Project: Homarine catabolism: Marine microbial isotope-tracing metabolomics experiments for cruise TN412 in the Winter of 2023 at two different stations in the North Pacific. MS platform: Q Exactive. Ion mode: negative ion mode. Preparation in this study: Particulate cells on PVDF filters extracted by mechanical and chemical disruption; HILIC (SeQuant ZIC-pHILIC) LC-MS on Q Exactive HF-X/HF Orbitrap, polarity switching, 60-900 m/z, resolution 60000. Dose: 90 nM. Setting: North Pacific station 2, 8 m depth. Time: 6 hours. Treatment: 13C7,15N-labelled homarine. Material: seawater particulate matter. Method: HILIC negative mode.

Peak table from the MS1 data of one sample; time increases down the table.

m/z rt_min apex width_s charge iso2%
76.987 7.09 5.5e4 8 - -
76.969 7.14 3.6e5 8 - -
98.035 7.14 3.9e4 11 - -
337.906 7.15 7.3e4 13 - -
272.019 7.15 5.6e4 36 - -
146.024 7.18 4.1e4 11 - -
115.039 7.20 4.7e4 39 - -
184.007 7.20 4.1e4 34 - -
135.030 7.21 1.9e5 18 - -
148.051 7.29 2.4e5 25 - -
90.027 7.32 1.3e5 25 - -
95.979 7.34 1.5e5 218 - -
214.081 7.37 1.4e5 31 - -
61.017 7.43 1.9e5 11 - -
193.073 7.44 5.1e4 17 - -
131.035 7.46 4.0e5 7 1 -
165.078 7.46 1.2e5 21 - -
158.046 7.46 9.8e4 25 - -
61.027 7.46 7.5e4 19 - -
237.089 7.46 6.2e4 15 - -
123.067 7.46 6.0e4 13 - -
140.985 7.46 5.8e4 15 - -
243.100 7.46 5.5e4 18 - -
109.051 7.46 5.4e4 17 - -
119.048 7.46 4.4e4 11 - -
114.935 7.46 4.3e4 17 - -
187.081 7.46 4.1e4 9 - -
215.009 7.47 6.1e4 6 - -
184.007 7.47 4.0e4 21 - -
213.089 7.49 9.4e4 13 - -
239.105 7.49 6.1e4 17 - -
125.071 7.49 4.9e4 14 - -
185.046 7.49 4.7e4 11 - -
61.017 7.50 3.4e5 4 - -
189.078 7.50 2.1e5 36 - -
93.008 7.50 1.9e5 13 - -
61.002 7.50 1.7e5 5 - -
89.013 7.50 1.4e5 13 - -
190.073 7.50 1.3e5 14 - -
119.060 7.50 1.2e5 16 - -
173.046 7.50 1.1e5 16 - -
174.078 7.50 1.1e5 14 - -
146.035 7.50 9.9e4 20 - -
201.078 7.50 9.1e4 19 - -
183.067 7.50 8.1e4 14 - -
176.082 7.50 6.5e4 16 - -
176.057 7.50 5.3e4 12 - -
201.089 7.50 5.0e4 43 - -
158.055 7.50 4.3e4 12 - -
154.061 7.50 4.1e4 10 - -
178.073 7.50 3.9e4 9 - -
65.997 7.52 4.4e5 14 - -
150.066 7.52 4.2e5 20 1 -
111.055 7.52 3.8e5 21 - -
175.062 7.52 2.7e5 35 - -
162.067 7.52 2.4e5 35 - -
144.056 7.52 2.2e5 34 - -
111.019 7.52 1.8e5 20 - -
125.035 7.52 1.6e5 14 - -
137.035 7.52 1.6e5 12 - -
167.057 7.52 1.4e5 181 - -
185.083 7.52 1.2e5 14 - -
84.027 7.52 9.9e4 13 - -
110.043 7.52 9.8e4 37 - -
123.019 7.52 8.8e4 16 - -
76.003 7.52 8.4e4 17 - -
94.040 7.52 8.1e4 15 - -
174.067 7.52 8.1e4 17 - -
151.062 7.52 7.3e4 28 - -
120.019 7.52 6.8e4 10 - -
97.003 7.52 6.4e4 6 - -
169.051 7.52 6.3e4 13 - -
93.045 7.52 5.9e4 31 - -
218.105 7.52 5.8e4 13 - -
134.059 7.52 5.2e4 19 - -
199.073 7.52 5.2e4 33 - -
85.040 7.52 5.0e4 13 - -
229.084 7.52 4.7e4 18 - -
119.035 7.52 4.7e4 13 - -
115.014 7.52 4.5e4 9 - -
178.061 7.52 4.4e4 13 - -
107.060 7.52 4.1e4 16 - -
147.056 7.52 4.1e4 11 - -
115.029 7.53 6.6e4 27 - -
188.057 7.53 6.0e4 15 - -
110.024 7.53 5.3e4 65 - -
200.057 7.53 4.3e4 11 - -
283.130 7.53 4.3e4 9 - -
107.024 7.55 3.3e5 17 - -
138.030 7.55 8.5e4 12 - -
94.004 7.55 7.2e4 6 - -
112.039 7.55 5.0e4 16 - -
72.008 7.55 4.7e4 31 - -
115.050 7.55 4.5e4 17 - -
163.062 7.57 4.4e5 21 - -
134.035 7.57 4.4e5 20 - -
118.040 7.57 4.2e5 20 - -
110.035 7.57 4.0e5 15 - -
157.051 7.57 3.7e5 15 - -
122.035 7.57 3.5e5 14 - -
